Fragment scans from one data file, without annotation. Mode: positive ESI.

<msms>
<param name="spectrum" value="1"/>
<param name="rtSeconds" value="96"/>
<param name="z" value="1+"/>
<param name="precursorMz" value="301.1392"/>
<mz_array>154.104 169.994 212.176 240.177 241.133 245.116 255.214 272.190 282.350 283.170</mz_array>
<intensity_array>587 373 193 755 273 999 259 414 605 401</intensity_array>
</msms>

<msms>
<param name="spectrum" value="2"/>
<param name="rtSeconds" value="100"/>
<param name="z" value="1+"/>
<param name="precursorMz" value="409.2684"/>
<mz_array>169.043 267.156 297.108 306.289 351.237 352.000 377.310 378.287 391.287 392.073</mz_array>
<intensity_array>121 175 162 144 259 141 999 271 331 265</intensity_array>
</msms>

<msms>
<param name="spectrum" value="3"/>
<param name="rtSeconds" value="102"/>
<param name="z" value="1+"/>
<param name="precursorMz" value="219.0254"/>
<mz_array>85.000 145.132 151.091 156.917 159.081 200.134 201.097 203.190</mz_array>
<intensity_array>35 78 36 490 999 74 268 312</intensity_array>
</msms>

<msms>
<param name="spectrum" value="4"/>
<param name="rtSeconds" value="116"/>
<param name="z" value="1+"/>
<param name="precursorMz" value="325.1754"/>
<mz_array>177.093 178.095 192.087 213.997 249.182 281.314 292.139 306.316 307.242 308.137</mz_array>
<intensity_array>426 395 179 999 408 254 100 107 463 104</intensity_array>
</msms>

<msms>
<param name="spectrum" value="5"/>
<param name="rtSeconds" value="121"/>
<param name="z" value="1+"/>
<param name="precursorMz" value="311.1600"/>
<mz_array>143.004 221.187 222.175 235.189 251.041 278.245 279.193 280.217 292.188 293.185</mz_array>
<intensity_array>86 62 161 91 91 999 447 97 107 166</intensity_array>
</msms>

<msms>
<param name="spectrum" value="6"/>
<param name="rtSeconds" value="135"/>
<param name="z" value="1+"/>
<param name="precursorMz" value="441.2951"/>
<mz_array>171.036 315.140 316.137 381.356 397.237 408.259 409.280 410.324 423.254</mz_array>
<intensity_array>50 999 154 31 34 142 86 35 44</intensity_array>
</msms>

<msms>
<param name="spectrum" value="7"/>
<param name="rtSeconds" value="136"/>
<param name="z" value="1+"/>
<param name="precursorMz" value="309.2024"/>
<mz_array>111.060 221.039 251.090 276.194 277.144 278.187 291.215</mz_array>
<intensity_array>87 418 56 58 999 48 104</intensity_array>
</msms>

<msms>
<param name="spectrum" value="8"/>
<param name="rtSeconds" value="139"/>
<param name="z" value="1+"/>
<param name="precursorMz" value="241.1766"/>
<mz_array>172.968 177.166 179.019 180.024 181.084 194.172 208.095 209.035 210.123 223.138</mz_array>
<intensity_array>70 32 33 139 203 33 226 999 48 112</intensity_array>
</msms>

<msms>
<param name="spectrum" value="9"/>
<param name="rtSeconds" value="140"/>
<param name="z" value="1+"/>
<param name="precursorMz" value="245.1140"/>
<mz_array>176.073 185.007 185.998 187.076 207.989 212.143 213.090 215.077 226.173 227.107</mz_array>
<intensity_array>283 999 289 194 139 226 318 363 910 586</intensity_array>
</msms>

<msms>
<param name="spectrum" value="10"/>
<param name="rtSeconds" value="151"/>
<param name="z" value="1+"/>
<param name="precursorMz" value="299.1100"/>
<mz_array>158.106 186.153 210.990 225.024 239.077 240.133 266.089 268.246 271.046 272.026</mz_array>
<intensity_array>101 171 748 226 195 68 80 62 999 69</intensity_array>
</msms>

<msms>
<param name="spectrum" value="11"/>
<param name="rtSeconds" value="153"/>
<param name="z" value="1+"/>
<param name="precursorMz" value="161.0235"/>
<mz_array>60.034 83.058 100.924 103.005 116.123 129.094 130.133 143.101</mz_array>
<intensity_array>709 38 999 87 70 36 454 151</intensity_array>
</msms>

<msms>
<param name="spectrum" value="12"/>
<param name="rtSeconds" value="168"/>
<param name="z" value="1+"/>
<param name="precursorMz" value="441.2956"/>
<mz_array>171.016 315.139 316.241 317.121 383.271 397.342 408.394 409.301 423.426 424.402</mz_array>
<intensity_array>69 999 161 42 37 37 129 89 92 31</intensity_array>
</msms>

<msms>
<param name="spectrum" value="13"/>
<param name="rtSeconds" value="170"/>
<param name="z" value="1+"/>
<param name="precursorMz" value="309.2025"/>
<mz_array>111.126 164.953 176.050 221.066 235.272 276.201 277.126 278.136 290.235 291.215</mz_array>
<intensity_array>100 34 37 545 31 74 999 80 41 140</intensity_array>
</msms>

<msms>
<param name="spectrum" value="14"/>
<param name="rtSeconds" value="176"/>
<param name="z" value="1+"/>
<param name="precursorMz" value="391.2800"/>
<mz_array>149.055 167.062 205.094 279.060 331.179 332.086 359.329 360.281 373.220 373.990</mz_array>
<intensity_array>999 183 42 401 40 58 90 81 116 608</intensity_array>
</msms>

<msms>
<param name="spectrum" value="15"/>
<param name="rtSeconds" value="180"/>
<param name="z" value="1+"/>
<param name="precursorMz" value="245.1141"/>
<mz_array>183.118 184.993 186.059 187.087 208.091 212.211 213.065 214.998 226.137 227.093</mz_array>
<intensity_array>163 669 153 162 153 239 409 456 999 580</intensity_array>
</msms>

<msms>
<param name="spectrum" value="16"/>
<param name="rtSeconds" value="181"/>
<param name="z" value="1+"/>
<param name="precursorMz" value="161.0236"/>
<mz_array>63.011 83.013 100.949 103.045 116.104 119.142 128.150 130.089 143.054 144.154</mz_array>
<intensity_array>46 88 999 90 46 36 37 597 179 67</intensity_array>
</msms>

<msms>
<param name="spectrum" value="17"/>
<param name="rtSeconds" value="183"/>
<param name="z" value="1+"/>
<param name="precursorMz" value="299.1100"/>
<mz_array>155.048 186.184 210.980 225.131 227.063 239.062 266.153 267.066 271.029 272.119</mz_array>
<intensity_array>78 128 800 241 91 215 86 141 999 77</intensity_array>
</msms>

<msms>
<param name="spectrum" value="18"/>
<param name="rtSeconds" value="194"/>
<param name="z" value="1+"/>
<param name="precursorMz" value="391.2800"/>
<mz_array>149.052 332.063 333.043 360.280 373.185 373.993</mz_array>
<intensity_array>205 207 38 73 128 999</intensity_array>
</msms>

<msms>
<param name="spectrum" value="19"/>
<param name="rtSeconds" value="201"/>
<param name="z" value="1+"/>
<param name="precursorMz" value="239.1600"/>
<mz_array>111.038 151.114 177.040 193.118 195.059 206.111 207.168 208.166 220.127 221.126</mz_array>
<intensity_array>180 134 867 114 312 143 999 123 218 545</intensity_array>
</msms>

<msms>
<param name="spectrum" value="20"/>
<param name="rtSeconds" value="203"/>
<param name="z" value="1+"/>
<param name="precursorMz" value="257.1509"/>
<mz_array>96.119 113.012 185.022 197.097 198.971 224.154 225.177 226.186 227.128 238.202</mz_array>
<intensity_array>149 176 306 615 427 253 374 268 999 124</intensity_array>
</msms>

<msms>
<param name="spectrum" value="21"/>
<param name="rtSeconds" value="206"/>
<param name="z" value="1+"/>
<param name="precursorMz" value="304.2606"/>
<mz_array>191.096 212.202 215.175 244.981 245.983 247.213 271.150 272.111 273.076 287.066</mz_array>
<intensity_array>45 524 119 66 92 48 999 167 230 49</intensity_array>
</msms>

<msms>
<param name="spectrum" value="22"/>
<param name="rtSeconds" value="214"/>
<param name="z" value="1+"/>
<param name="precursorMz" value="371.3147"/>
<mz_array>111.106 129.022 147.054 240.863 258.974 281.291 283.207 339.311 340.224 353.193</mz_array>
<intensity_array>103 362 445 317 999 75 511 574 117 93</intensity_array>
</msms>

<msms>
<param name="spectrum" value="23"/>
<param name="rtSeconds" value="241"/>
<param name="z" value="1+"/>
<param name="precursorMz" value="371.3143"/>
<mz_array>111.063 128.955 147.020 240.742 258.938 281.305 283.194 339.279 340.287 353.199</mz_array>
<intensity_array>87 476 434 309 999 99 461 761 134 124</intensity_array>
</msms>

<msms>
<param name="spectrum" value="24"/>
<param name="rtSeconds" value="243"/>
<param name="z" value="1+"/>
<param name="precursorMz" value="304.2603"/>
<mz_array>212.185 213.233 215.184 244.914 245.910 271.143 272.166 273.156 285.224 287.181</mz_array>
<intensity_array>412 67 116 79 184 999 194 143 53 83</intensity_array>
</msms>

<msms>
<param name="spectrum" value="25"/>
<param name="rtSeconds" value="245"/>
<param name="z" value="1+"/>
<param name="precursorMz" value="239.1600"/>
<mz_array>111.025 123.109 139.049 151.110 163.098 193.115 207.108 208.159 221.140 222.057</mz_array>
<intensity_array>234 148 117 173 114 123 999 120 423 114</intensity_array>
</msms>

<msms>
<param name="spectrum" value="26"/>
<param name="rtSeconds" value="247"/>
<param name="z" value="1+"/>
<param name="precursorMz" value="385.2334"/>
<mz_array>272.967 274.073 283.157 287.098 288.226 294.357 324.325 326.793 353.258 367.240</mz_array>
<intensity_array>999 105 77 714 80 91 728 628 194 199</intensity_array>
</msms>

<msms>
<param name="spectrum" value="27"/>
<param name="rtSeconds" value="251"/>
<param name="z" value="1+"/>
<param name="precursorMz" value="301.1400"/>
<mz_array>240.111 241.181 243.235 245.010 246.009 255.138 269.114 270.121 271.144 284.164</mz_array>
<intensity_array>999 218 96 919 108 148 508 112 237 170</intensity_array>
</msms>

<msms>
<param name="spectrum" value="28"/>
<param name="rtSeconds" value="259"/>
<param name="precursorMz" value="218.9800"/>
<mz_array>145.154 159.138 160.953 163.166 187.136 201.156 203.202</mz_array>
<intensity_array>999 45 342 356 57 247 303</intensity_array>
</msms>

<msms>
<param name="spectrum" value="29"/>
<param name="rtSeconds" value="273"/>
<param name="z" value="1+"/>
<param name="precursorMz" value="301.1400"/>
<mz_array>240.140 241.167 242.859 245.013 246.109 255.193 269.149 271.231 283.182 284.204</mz_array>
<intensity_array>999 264 670 831 110 125 470 173 77 218</intensity_array>
</msms>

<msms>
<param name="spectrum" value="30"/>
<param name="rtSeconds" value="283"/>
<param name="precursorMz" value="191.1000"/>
<mz_array>130.052 131.074 133.136 135.089 145.102 159.088 160.969 172.107 173.003 174.054</mz_array>
<intensity_array>246 201 58 66 122 56 204 65 999 673</intensity_array>
</msms>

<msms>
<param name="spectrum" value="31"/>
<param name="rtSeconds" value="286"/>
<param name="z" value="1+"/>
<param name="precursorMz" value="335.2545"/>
<mz_array>221.187 275.156 277.139 302.218 303.178 304.288 305.365 308.123 316.230 317.218</mz_array>
<intensity_array>48 122 70 123 999 352 52 116 31 177</intensity_array>
</msms>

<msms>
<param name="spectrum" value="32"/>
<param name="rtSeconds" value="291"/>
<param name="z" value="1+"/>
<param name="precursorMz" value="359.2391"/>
<mz_array>185.224 257.089 269.229 287.183 313.226 326.268 327.261 329.197 340.229 341.261</mz_array>
<intensity_array>113 203 96 168 95 172 999 698 108 410</intensity_array>
</msms>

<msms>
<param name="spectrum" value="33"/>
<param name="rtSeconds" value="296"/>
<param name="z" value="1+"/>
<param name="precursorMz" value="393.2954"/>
<mz_array>148.976 166.962 278.920 281.120 290.287</mz_array>
<intensity_array>362 62 192 999 32</intensity_array>
</msms>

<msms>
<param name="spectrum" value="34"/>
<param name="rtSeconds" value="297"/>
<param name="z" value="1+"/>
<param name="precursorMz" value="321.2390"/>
<mz_array>199.189 228.284 231.254 233.047 263.136 277.317 288.199 289.194 303.243 304.317</mz_array>
<intensity_array>233 209 462 134 127 121 499 566 999 116</intensity_array>
</msms>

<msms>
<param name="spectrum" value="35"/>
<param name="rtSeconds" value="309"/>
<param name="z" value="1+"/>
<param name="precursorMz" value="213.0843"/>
<mz_array>94.102 96.091 119.092 177.145 180.135 181.107 194.182 195.168 196.099 198.983</mz_array>
<intensity_array>230 254 196 154 999 478 97 554 179 257</intensity_array>
</msms>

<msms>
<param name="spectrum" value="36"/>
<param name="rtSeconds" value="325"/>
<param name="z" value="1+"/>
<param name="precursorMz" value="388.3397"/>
<mz_array>241.181 275.132 296.288 297.306 326.289 355.210 357.238 359.244 369.273 371.249</mz_array>
<intensity_array>60 45 999 211 59 351 35 41 62 74</intensity_array>
</msms>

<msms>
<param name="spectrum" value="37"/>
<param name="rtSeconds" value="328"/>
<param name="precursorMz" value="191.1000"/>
<mz_array>108.086 119.074 130.048 131.064 145.126 158.129 159.115 161.013 173.102 174.060</mz_array>
<intensity_array>152 87 366 218 118 79 96 100 999 246</intensity_array>
</msms>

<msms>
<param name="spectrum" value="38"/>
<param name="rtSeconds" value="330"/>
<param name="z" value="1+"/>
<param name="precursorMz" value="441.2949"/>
<mz_array>267.157 315.116 316.223 383.224 399.128 409.308 411.330 413.307 423.355 424.153</mz_array>
<intensity_array>55 999 206 49 694 109 50 126 57 57</intensity_array>
</msms>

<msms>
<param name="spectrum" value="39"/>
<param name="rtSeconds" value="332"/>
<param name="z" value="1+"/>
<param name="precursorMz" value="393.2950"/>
<mz_array>148.987 150.093 166.958 260.044 260.828 278.923 280.052 281.134 290.260</mz_array>
<intensity_array>517 43 79 59 81 219 40 999 41</intensity_array>
</msms>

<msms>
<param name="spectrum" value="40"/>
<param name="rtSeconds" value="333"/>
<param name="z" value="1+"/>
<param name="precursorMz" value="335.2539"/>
<mz_array>221.178 275.211 302.272 303.234 304.330 305.230 308.169 316.306 317.232 318.230</mz_array>
<intensity_array>89 62 98 999 311 45 76 62 173 51</intensity_array>
</msms>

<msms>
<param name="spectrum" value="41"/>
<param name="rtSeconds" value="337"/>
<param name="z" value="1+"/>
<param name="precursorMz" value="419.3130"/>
<mz_array>149.084 275.209 293.103 294.164 359.294 361.064 387.296 388.389 400.347 401.409</mz_array>
<intensity_array>291 169 999 149 76 98 292 83 79 183</intensity_array>
</msms>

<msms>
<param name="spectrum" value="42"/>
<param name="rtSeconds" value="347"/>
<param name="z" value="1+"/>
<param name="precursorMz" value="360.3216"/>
<mz_array>185.179 233.139 257.180 268.315 287.226 299.178 327.280 329.223 341.271 343.280</mz_array>
<intensity_array>170 120 171 717 231 174 999 893 399 388</intensity_array>
</msms>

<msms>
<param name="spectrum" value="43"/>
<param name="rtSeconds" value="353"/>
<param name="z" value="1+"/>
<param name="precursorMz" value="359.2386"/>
<mz_array>185.225 257.186 287.178 297.227 326.293 327.236 328.222 329.178 340.206 341.189</mz_array>
<intensity_array>193 263 359 236 436 821 493 409 312 999</intensity_array>
</msms>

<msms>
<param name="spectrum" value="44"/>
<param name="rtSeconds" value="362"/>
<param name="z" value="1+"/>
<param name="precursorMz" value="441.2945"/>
<mz_array>170.940 267.195 315.116 316.231 397.260 399.154 409.223 413.259 423.287 424.301</mz_array>
<intensity_array>73 52 999 195 61 805 125 100 53 50</intensity_array>
</msms>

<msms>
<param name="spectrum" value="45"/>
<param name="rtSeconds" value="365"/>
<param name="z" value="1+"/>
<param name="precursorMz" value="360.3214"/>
<mz_array>185.227 233.139 249.227 287.221 299.273 327.238 328.303 329.157 342.182 343.293</mz_array>
<intensity_array>245 708 237 503 110 999 701 957 107 782</intensity_array>
</msms>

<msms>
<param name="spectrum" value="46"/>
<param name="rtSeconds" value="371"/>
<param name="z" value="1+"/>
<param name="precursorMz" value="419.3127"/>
<mz_array>149.098 274.993 293.112 294.217 333.188 361.005 386.263 387.197 400.366 401.310</mz_array>
<intensity_array>85 133 999 81 92 80 60 311 64 157</intensity_array>
</msms>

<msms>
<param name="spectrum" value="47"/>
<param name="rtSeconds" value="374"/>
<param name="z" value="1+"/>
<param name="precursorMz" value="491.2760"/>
<mz_array>277.131 391.135 413.290 432.915 447.319 458.225 459.359 472.442 473.333 474.388</mz_array>
<intensity_array>366 588 236 954 215 198 999 231 783 203</intensity_array>
</msms>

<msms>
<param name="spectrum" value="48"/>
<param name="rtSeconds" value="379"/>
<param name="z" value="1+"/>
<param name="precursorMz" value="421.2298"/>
<mz_array>147.017 203.019 294.188 318.366 321.133 322.181 389.175 403.281</mz_array>
<intensity_array>106 46 32 31 999 116 55 35</intensity_array>
</msms>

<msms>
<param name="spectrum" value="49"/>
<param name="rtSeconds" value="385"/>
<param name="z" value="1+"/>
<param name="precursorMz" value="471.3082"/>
<mz_array>227.022 228.135 267.201 268.111 330.248 413.261 438.351 439.323 452.457 453.324</mz_array>
<intensity_array>999 57 504 37 44 157 62 161 37 80</intensity_array>
</msms>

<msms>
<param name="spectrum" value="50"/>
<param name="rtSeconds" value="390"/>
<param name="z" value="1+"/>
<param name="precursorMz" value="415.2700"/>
<mz_array>170.939 189.007 190.047 301.120 302.106 303.200 356.729</mz_array>
<intensity_array>42 46 31 487 999 134 202</intensity_array>
</msms>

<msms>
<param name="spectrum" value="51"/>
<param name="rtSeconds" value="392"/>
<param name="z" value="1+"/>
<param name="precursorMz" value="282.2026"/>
<mz_array>221.174 249.082 250.145 251.194 263.200 264.223 265.187</mz_array>
<intensity_array>36 334 999 30 64 44 139</intensity_array>
</msms>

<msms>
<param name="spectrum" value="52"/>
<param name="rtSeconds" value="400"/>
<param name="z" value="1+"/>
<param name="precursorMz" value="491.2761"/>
<mz_array>277.080 391.218 413.333 429.301 432.991 458.462 459.448 472.409 473.335 474.362</mz_array>
<intensity_array>320 282 295 145 528 189 999 240 561 190</intensity_array>
</msms>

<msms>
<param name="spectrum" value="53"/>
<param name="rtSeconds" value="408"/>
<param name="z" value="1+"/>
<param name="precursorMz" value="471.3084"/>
<mz_array>227.040 228.189 267.080 268.189 329.205 330.241 413.260 438.268 439.358 453.295</mz_array>
<intensity_array>999 54 543 43 39 31 130 74 127 64</intensity_array>
</msms>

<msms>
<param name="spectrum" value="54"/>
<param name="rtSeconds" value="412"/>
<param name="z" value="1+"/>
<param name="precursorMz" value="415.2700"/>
<mz_array>170.942 189.098 190.122 301.115 302.123 303.112 356.733 397.140</mz_array>
<intensity_array>58 77 31 514 999 152 201 43</intensity_array>
</msms>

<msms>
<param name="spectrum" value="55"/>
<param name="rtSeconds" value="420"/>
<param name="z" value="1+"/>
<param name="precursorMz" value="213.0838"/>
<mz_array>96.072 119.097 130.970 135.033 136.062 177.132 180.054 181.056 195.019 198.951</mz_array>
<intensity_array>137 69 75 54 46 66 430 999 350 83</intensity_array>
</msms>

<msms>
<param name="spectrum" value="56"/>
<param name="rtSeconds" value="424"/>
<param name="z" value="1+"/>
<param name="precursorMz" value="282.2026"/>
<mz_array>247.281 249.111 250.104 251.086 263.184 264.285 265.140 266.100</mz_array>
<intensity_array>67 250 999 30 70 49 269 30</intensity_array>
</msms>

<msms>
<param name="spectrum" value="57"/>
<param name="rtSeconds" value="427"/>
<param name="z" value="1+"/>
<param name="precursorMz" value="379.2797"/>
<mz_array>265.228 266.237 281.220 317.313 319.233 335.318 346.205 347.239 360.280 361.303</mz_array>
<intensity_array>222 231 99 93 104 347 999 535 145 316</intensity_array>
</msms>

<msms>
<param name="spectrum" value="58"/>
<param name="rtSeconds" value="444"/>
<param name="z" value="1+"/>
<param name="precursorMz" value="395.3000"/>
<mz_array>209.099 281.139 282.131 283.204 291.261 335.260 351.183 362.277 363.181 377.229</mz_array>
<intensity_array>138 576 999 138 84 68 116 112 376 198</intensity_array>
</msms>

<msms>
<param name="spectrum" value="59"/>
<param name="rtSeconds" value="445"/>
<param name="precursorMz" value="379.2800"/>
<mz_array>202.000 232.091 266.227 319.274 334.323 335.256 346.247 347.211 360.230 361.360</mz_array>
<intensity_array>55 62 164 196 140 639 944 999 241 221</intensity_array>
</msms>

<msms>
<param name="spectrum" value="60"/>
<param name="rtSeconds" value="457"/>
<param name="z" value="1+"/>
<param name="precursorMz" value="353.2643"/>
<mz_array>223.025 241.169 278.235 292.281 293.235 309.261 320.223 321.220 334.356 335.277</mz_array>
<intensity_array>320 296 285 999 238 341 509 556 237 767</intensity_array>
</msms>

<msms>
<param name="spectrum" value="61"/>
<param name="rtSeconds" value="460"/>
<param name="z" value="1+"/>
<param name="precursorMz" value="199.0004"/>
<mz_array>121.017 136.962 137.967 166.110 167.071 168.972 170.954 180.107 181.106</mz_array>
<intensity_array>79 186 999 77 161 112 39 39 109</intensity_array>
</msms>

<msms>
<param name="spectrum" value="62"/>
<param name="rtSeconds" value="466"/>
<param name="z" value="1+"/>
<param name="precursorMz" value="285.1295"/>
<mz_array>197.098 225.136 227.117 229.141 240.243 252.225 253.318 254.184 266.138 267.336</mz_array>
<intensity_array>121 87 690 340 374 999 71 287 69 214</intensity_array>
</msms>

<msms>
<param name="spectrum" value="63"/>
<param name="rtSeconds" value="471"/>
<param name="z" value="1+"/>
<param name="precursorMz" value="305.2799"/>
<mz_array>91.105 212.179 215.185 217.106 245.178 272.144 273.073 274.205 286.989 288.107</mz_array>
<intensity_array>124 999 213 57 69 355 342 52 214 51</intensity_array>
</msms>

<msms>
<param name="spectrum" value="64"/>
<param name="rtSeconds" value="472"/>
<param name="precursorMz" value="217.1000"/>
<mz_array>81.019 96.116 97.041 135.067 173.069 184.133 185.103 186.137 198.188 199.138</mz_array>
<intensity_array>319 592 468 565 220 203 480 163 397 999</intensity_array>
</msms>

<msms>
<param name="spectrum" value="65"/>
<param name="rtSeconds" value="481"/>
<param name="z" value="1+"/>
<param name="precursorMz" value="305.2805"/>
<mz_array>91.082 212.206 213.218 215.109 245.088 246.972 272.159 273.177 274.278 287.172</mz_array>
<intensity_array>73 999 159 286 109 93 324 446 68 221</intensity_array>
</msms>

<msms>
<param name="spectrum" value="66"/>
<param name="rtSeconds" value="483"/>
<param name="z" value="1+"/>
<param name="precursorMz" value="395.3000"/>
<mz_array>209.179 249.131 281.130 282.131 283.165 291.307 351.294 362.286 363.223 377.214</mz_array>
<intensity_array>110 41 658 999 128 44 104 92 333 130</intensity_array>
</msms>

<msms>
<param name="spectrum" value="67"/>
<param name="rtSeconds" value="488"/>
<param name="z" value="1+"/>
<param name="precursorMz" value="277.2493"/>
<mz_array>164.956 203.006 245.186 246.241 250.091 259.182</mz_array>
<intensity_array>118 999 957 269 53 62</intensity_array>
</msms>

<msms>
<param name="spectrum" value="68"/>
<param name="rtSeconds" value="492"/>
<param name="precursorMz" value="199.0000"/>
<mz_array>63.091 121.048 137.069 137.985 139.096 166.123 167.116 169.029 171.063 181.121</mz_array>
<intensity_array>41 46 184 999 34 74 139 74 45 104</intensity_array>
</msms>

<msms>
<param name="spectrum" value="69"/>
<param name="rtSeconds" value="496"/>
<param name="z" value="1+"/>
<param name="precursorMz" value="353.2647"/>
<mz_array>241.168 275.055 292.205 293.214 295.000 309.348 320.325 321.214 322.223 335.118</mz_array>
<intensity_array>235 229 428 281 223 337 641 999 243 688</intensity_array>
</msms>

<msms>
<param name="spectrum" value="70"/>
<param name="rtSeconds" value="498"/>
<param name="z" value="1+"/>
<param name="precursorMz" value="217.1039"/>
<mz_array>95.998 97.042 128.157 135.061 139.104 185.125 186.054 198.188 199.149 200.161</mz_array>
<intensity_array>853 644 240 555 218 460 210 414 999 240</intensity_array>
</msms>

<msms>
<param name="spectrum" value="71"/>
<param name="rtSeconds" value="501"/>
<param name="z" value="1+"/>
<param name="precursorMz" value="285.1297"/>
<mz_array>169.079 183.081 197.136 227.036 229.120 240.267 252.233 253.173 254.232 267.160</mz_array>
<intensity_array>217 210 197 999 366 473 980 422 255 418</intensity_array>
</msms>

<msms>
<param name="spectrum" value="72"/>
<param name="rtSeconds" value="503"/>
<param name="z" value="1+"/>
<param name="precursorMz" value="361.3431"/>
<mz_array>233.098 249.188 303.363 317.230 328.239 329.231 330.186 331.273 343.242 344.269</mz_array>
<intensity_array>413 486 190 101 308 664 191 54 999 186</intensity_array>
</msms>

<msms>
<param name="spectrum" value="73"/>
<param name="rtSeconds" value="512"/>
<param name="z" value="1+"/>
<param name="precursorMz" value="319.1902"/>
<mz_array>100.079 226.225 261.259 274.182 275.134 287.182 288.044 301.141 303.209 304.173</mz_array>
<intensity_array>298 88 236 999 466 568 220 133 220 158</intensity_array>
</msms>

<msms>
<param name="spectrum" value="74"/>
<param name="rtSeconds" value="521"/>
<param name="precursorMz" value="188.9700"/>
<mz_array>72.047 130.044 131.009 144.176 146.133 156.135 161.053 170.152 171.134 172.185</mz_array>
<intensity_array>59 72 296 326 56 240 178 283 999 436</intensity_array>
</msms>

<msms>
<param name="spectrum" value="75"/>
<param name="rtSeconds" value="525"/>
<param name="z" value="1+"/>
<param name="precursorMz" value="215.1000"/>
<mz_array>95.969 101.033 127.160 136.000 137.084 141.157 182.063 183.106 185.009 197.042</mz_array>
<intensity_array>999 55 65 263 36 40 92 81 246 71</intensity_array>
</msms>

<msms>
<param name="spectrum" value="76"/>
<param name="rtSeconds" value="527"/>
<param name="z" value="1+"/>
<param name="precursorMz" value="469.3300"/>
<mz_array>225.142 227.149 315.196 329.181 393.247 411.063 436.408 437.385 451.332 452.375</mz_array>
<intensity_array>366 375 260 789 270 522 347 999 693 320</intensity_array>
</msms>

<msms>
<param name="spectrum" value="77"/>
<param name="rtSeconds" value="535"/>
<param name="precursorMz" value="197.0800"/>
<mz_array>111.051 122.968 124.070 125.090 137.100 137.969 139.108 165.081 179.107 180.084</mz_array>
<intensity_array>172 465 349 172 150 999 174 712 792 390</intensity_array>
</msms>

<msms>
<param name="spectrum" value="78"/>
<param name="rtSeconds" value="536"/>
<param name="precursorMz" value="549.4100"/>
<mz_array>298.324 355.381 377.302 383.321 397.394 405.328 419.391 490.490 517.335 531.375</mz_array>
<intensity_array>999 128 156 145 125 145 148 82 95 126</intensity_array>
</msms>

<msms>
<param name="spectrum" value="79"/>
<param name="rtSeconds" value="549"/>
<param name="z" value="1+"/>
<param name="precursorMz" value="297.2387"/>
<mz_array>183.117 184.018 186.173 236.200 237.186 264.153 265.179 266.217 269.246 279.132</mz_array>
<intensity_array>263 217 574 431 323 726 999 559 336 659</intensity_array>
</msms>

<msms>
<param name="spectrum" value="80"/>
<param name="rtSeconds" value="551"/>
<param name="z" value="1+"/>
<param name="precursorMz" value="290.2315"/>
<mz_array>231.226 247.273 257.152 259.140 271.316</mz_array>
<intensity_array>100 48 345 999 233</intensity_array>
</msms>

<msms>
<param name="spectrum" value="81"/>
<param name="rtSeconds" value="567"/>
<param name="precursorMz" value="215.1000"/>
<mz_array>95.983 101.043 127.158 136.032 137.095 141.165 182.122 183.126 185.004 197.118</mz_array>
<intensity_array>999 81 63 278 73 48 65 68 209 79</intensity_array>
</msms>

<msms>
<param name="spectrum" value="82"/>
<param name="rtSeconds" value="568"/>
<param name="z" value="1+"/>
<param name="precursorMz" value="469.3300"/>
<mz_array>225.129 227.169 267.097 329.124 393.356 411.155 436.291 437.290 438.372 451.306</mz_array>
<intensity_array>379 377 252 999 577 547 328 998 272 837</intensity_array>
</msms>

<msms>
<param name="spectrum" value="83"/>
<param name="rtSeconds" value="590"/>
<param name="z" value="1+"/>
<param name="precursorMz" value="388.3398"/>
<mz_array>296.315 297.354 331.238 356.361 357.189 371.263 372.327</mz_array>
<intensity_array>999 168 51 74 46 110 49</intensity_array>
</msms>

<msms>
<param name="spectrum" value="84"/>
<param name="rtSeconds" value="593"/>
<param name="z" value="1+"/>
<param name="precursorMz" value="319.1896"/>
<mz_array>100.080 261.145 274.076 275.147 287.212 288.173 289.182 301.199 303.270 304.268</mz_array>
<intensity_array>189 114 999 278 438 134 51 128 174 55</intensity_array>
</msms>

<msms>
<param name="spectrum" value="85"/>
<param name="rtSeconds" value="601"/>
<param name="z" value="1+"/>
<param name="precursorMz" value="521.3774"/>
<mz_array>355.344 369.357 377.277 378.305 381.279 391.350 462.898 488.471 489.433 503.315</mz_array>
<intensity_array>709 392 999 177 163 476 257 264 629 614</intensity_array>
</msms>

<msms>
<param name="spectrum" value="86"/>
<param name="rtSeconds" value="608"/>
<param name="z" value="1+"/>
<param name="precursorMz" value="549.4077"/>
<mz_array>298.341 355.333 377.309 383.279 397.365 405.362 419.363 489.334 517.448 531.345</mz_array>
<intensity_array>999 121 154 120 129 132 123 66 86 101</intensity_array>
</msms>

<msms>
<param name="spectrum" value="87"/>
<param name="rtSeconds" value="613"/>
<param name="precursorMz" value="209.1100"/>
<mz_array>148.047 149.041 150.050 151.079 165.046 166.049 176.057 177.098 190.042 191.127</mz_array>
<intensity_array>260 310 212 199 228 31 999 356 592 399</intensity_array>
</msms>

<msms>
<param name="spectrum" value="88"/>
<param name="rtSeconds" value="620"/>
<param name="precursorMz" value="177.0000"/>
<mz_array>98.089 107.956 117.089 144.075 149.101 158.199 159.085 160.125</mz_array>
<intensity_array>48 219 35 230 999 140 274 67</intensity_array>
</msms>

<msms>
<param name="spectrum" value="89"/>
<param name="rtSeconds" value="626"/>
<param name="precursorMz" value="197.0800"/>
<mz_array>111.052 123.065 124.037 125.031 137.968 139.066 165.094 167.056 179.047 180.083</mz_array>
<intensity_array>136 276 329 163 999 142 591 108 733 390</intensity_array>
</msms>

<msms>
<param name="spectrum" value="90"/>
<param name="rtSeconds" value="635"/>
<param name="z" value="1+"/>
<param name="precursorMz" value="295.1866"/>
<mz_array>182.968 235.124 236.194 237.003 262.191 263.193 264.168 276.249 277.103 278.297</mz_array>
<intensity_array>999 109 172 136 177 577 143 93 429 71</intensity_array>
</msms>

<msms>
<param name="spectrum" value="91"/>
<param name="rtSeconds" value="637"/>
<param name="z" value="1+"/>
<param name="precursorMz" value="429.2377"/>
<mz_array>227.102 267.183 301.228 317.178 352.885 370.447 396.221 397.263 410.289 411.276</mz_array>
<intensity_array>330 290 485 328 398 999 441 576 339 517</intensity_array>
</msms>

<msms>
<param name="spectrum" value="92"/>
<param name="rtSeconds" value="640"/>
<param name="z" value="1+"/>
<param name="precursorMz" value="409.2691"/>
<mz_array>250.190 297.161 349.331 351.049 376.254 377.232 378.351 390.355 391.231 392.257</mz_array>
<intensity_array>117 109 153 225 199 999 126 158 497 160</intensity_array>
</msms>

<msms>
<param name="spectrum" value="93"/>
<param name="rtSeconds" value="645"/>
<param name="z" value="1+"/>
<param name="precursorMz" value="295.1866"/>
<mz_array>183.005 195.060 235.187 236.170 237.135 263.104 264.224 265.210 266.101 279.142</mz_array>
<intensity_array>999 151 153 232 208 663 476 170 199 227</intensity_array>
</msms>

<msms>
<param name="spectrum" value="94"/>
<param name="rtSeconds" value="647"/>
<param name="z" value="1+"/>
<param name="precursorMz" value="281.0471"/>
<mz_array>185.003 199.049 221.085 248.174 249.196 250.190 262.139 263.268 265.110 266.108</mz_array>
<intensity_array>104 64 144 302 586 370 192 308 999 285</intensity_array>
</msms>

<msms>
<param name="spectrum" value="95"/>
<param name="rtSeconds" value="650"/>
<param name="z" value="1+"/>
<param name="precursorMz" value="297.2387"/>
<mz_array>195.129 211.154 236.178 237.135 264.154 265.079 266.225 269.230 278.222 279.186</mz_array>
<intensity_array>237 189 310 467 828 999 246 277 182 585</intensity_array>
</msms>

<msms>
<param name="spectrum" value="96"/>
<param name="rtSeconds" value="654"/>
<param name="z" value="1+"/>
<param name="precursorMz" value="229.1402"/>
<mz_array>100.926 151.111 167.992 168.948 193.143 196.131 197.080 199.018 210.212 211.054</mz_array>
<intensity_array>203 140 999 366 189 295 321 240 273 453</intensity_array>
</msms>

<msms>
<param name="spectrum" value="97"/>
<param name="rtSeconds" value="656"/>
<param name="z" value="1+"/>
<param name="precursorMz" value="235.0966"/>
<mz_array>100.093 101.100 157.185 167.017 176.962 179.092 190.120 191.189 203.051 217.152</mz_array>
<intensity_array>167 145 187 303 819 117 999 135 581 559</intensity_array>
</msms>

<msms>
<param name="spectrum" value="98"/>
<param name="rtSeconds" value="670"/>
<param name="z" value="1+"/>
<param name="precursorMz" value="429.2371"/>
<mz_array>227.158 301.169 317.124 352.698 369.239 370.197 370.956 396.295 397.298 411.290</mz_array>
<intensity_array>280 461 512 462 540 642 999 378 504 583</intensity_array>
</msms>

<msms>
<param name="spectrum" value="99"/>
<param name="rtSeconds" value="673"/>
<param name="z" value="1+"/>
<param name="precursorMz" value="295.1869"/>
<mz_array>182.997 235.220 236.197 237.085 262.212 263.146 264.160 276.218 277.048 278.051</mz_array>
<intensity_array>999 65 149 140 85 517 108 72 395 148</intensity_array>
</msms>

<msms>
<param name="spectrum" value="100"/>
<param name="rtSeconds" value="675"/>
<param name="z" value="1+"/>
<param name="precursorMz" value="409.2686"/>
<mz_array>295.232 334.367 349.226 351.149 365.268 376.281 377.256 390.240 391.260 392.198</mz_array>
<intensity_array>58 59 92 110 112 183 999 149 309 93</intensity_array>
</msms>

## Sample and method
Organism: Mus musculus
Instrument: LTQ FT
Material: trunk tissue section
Method: nanoDESI, m/z 100-700
Dataset: mouse embryo tissue section nanoDESI data dependent collection
Repository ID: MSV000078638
